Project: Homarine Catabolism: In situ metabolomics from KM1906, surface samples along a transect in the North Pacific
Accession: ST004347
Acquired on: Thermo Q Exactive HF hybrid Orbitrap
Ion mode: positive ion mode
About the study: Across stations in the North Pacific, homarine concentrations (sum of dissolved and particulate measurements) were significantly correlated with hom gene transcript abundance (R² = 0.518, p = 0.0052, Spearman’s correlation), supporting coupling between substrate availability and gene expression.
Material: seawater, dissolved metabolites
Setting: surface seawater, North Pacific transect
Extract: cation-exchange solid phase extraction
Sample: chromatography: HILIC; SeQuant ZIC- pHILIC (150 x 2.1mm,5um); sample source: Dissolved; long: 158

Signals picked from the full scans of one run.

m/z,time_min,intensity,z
145.097,9.20,3.1e4,-
200.027,9.20,3.0e4,-
314.147,9.20,2.3e4,-
290.035,9.20,2.1e4,-
224.992,9.20,1.8e4,-
240.918,9.21,4.9e4,-
144.066,9.21,2.8e4,-
71.069,9.21,2.8e4,-
75.097,9.21,2.2e4,-
280.900,9.21,2.1e4,-
253.999,9.21,2.1e4,-
166.072,9.21,1.8e4,-
225.135,9.21,1.7e4,-
101.108,9.23,4.3e4,-
126.053,9.23,3.8e4,-
120.096,9.23,3.6e4,-
214.984,9.23,2.6e4,-
161.983,9.23,1.9e4,-
416.847,9.23,1.9e4,-
137.984,9.24,8.0e4,-
162.929,9.24,6.6e4,-
195.000,9.24,6.6e4,-
167.079,9.24,5.0e4,-
203.956,9.24,4.4e4,-
230.048,9.24,4.3e4,-
144.102,9.24,4.2e4,-
236.113,9.24,3.9e4,-
378.863,9.24,3.3e4,-
275.928,9.24,2.6e4,-
124.112,9.24,2.6e4,-
316.955,9.24,2.5e4,-
418.153,9.24,2.3e4,-
338.870,9.24,2.3e4,-
207.071,9.24,2.2e4,-
256.118,9.24,2.1e4,-
128.107,9.24,1.9e4,-
300.885,9.26,5.8e4,-
100.040,9.26,5.1e4,-
166.975,9.26,2.7e4,-
300.977,9.26,2.2e4,-
